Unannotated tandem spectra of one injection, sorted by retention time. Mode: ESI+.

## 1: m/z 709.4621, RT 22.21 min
81.068 7
95.083 4
109.065 5
123.116 7
125.092 4
137.094 4
161.129 7
179.144 5
201.162 4
207.140 4
227.182 3
241.195 4
257.233 4
259.203 5
267.211 14
268.215 3
275.253 4
285.222 21
286.222 7
303.232 100
304.235 30
305.246 5

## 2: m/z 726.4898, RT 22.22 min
135.113 10
161.125 4
162.147 4
163.114 4
199.155 5
215.184 4
227.128 4
267.210 6
268.213 4
285.217 13
286.264 4
303.231 100
304.229 18
428.711 4

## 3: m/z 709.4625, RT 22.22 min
81.069 4
109.101 3
121.104 3
123.117 4
159.113 4
161.130 5
179.143 3
267.212 10
285.220 17
303.231 100
304.233 22

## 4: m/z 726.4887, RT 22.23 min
121.102 3
161.134 3
175.147 4
259.206 3
267.210 5
285.219 14
303.229 100
304.233 21

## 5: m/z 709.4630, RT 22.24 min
81.068 4
95.087 3
109.063 4
123.118 3
137.096 3
161.134 4
179.143 4
227.178 4
267.212 9
275.234 3
285.221 15
286.222 3
303.230 100
304.234 20

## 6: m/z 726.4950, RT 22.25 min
133.106 5
135.124 3
161.131 3
227.203 3
241.199 5
267.206 5
285.226 17
286.254 3
303.232 100
304.233 22

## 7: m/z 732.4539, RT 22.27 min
161.131 9
732.444 100

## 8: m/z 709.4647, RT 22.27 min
81.069 3
135.115 4
161.133 3
267.208 11
285.221 15
286.221 3
303.231 100
304.235 22

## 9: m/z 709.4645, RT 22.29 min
81.070 3
109.064 4
123.116 3
161.133 4
227.181 3
257.225 3
267.213 8
275.236 4
285.221 15
286.222 4
303.230 100
304.236 20

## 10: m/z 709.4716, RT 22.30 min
107.083 3
109.065 5
121.101 3
123.115 3
133.097 4
135.115 4
137.096 5
149.133 4
161.135 5
175.150 3
179.146 3
257.223 4
267.214 8
285.222 18
286.226 4
303.231 100
304.234 22

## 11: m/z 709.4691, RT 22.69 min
109.064 6
135.116 10
147.110 6
149.129 5
153.131 5
173.132 6
177.130 5
179.140 5
187.146 5
199.150 5
201.161 5
217.163 5
259.219 7
259.254 5
267.204 18
269.222 6
285.220 16
303.231 100
304.234 25
305.246 22
389.239 5
409.305 5

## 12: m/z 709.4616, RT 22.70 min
81.067 5
95.084 4
109.064 8
121.107 6
125.097 4
149.142 5
159.119 7
161.128 4
177.170 4
257.231 5
267.212 9
268.203 6
269.224 5
275.235 5
285.222 26
286.222 5
287.236 6
303.234 100
304.233 32
305.243 20
306.251 5
693.466 4

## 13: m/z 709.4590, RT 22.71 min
81.069 4
95.082 5
121.102 5
127.118 3
149.136 3
161.126 5
187.142 3
259.204 3
267.209 14
268.215 4
275.235 4
285.222 20
286.219 7
287.234 4
303.229 100
304.236 19
304.345 4
305.251 10
305.316 5
407.222 3
407.263 4
693.477 5

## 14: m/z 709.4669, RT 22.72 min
109.096 4
135.120 3
137.125 4
139.107 3
143.100 4
174.130 3
179.144 6
207.144 4
227.179 4
229.193 4
241.243 5
257.226 6
267.205 14
268.226 4
275.245 7
285.223 18
286.228 10
287.235 5
303.230 100
304.235 24
305.243 9
693.480 4

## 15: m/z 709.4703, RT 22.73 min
95.086 6
121.101 12
124.137 4
135.114 7
147.114 7
161.150 8
163.149 4
173.140 6
174.136 4
179.151 5
188.153 5
201.166 6
215.182 5
257.218 7
267.207 14
285.222 15
286.221 9
303.230 100
304.236 21
305.254 9
693.468 5

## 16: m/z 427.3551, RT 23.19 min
95.086 6
133.127 5
135.118 10
149.137 11
175.145 7
177.164 14
178.167 6
199.164 5
215.178 5
219.180 17
220.177 13
247.207 5
273.227 18
381.336 5
409.348 10
410.342 10
427.358 100

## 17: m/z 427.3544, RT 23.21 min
95.085 5
107.085 7
109.103 11
121.102 6
135.116 9
160.027 7
175.143 7
177.164 30
179.143 5
189.163 7
201.164 6
204.232 6
205.158 5
219.180 21
220.167 7
247.191 5
257.243 7
271.232 8
273.225 12
409.338 9
427.358 100

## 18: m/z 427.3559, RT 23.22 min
95.082 5
109.100 5
135.116 10
149.135 6
161.137 7
175.142 7
177.168 23
178.168 7
189.160 11
201.158 5
219.177 24
220.173 8
273.221 19
285.259 5
391.341 5
409.357 8
410.336 6
427.356 100

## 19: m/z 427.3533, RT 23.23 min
107.085 5
109.098 5
135.116 10
149.134 6
159.118 8
175.146 9
177.161 35
219.177 17
220.172 5
233.198 6
273.220 14
409.345 14
409.421 10
410.325 5
427.357 100

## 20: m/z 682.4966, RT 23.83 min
165.129 5
227.176 4
267.210 5
268.207 6
285.219 15
303.228 100
304.231 18
345.243 7
441.667 5
647.475 6
666.489 5

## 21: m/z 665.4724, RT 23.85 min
81.068 9
95.089 5
109.062 6
123.119 7
139.122 5
145.097 7
177.166 5
179.139 11
191.145 4
211.134 5
213.213 5
260.229 5
267.213 15
268.210 4
285.222 20
303.231 100
304.237 18
305.230 5

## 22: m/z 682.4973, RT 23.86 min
81.064 8
136.114 4
157.119 6
175.147 5
177.124 5
259.204 6
267.206 10
285.219 14
301.203 6
303.233 100
304.234 21
305.252 6
309.224 6
310.230 5
345.252 5
379.285 6
647.456 7
648.464 9

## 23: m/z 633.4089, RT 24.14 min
343.229 9
429.222 100
430.233 20
431.225 5
633.411 46

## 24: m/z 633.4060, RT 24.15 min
305.162 6
343.225 8
343.281 10
429.222 100
430.233 21
431.241 5
633.407 37

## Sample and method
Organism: Eremophila platycalyx
Acquired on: micrOTOF-Q II
Run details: setting: eremean; material: leaf extract; phylogenetic clade: h11
Project: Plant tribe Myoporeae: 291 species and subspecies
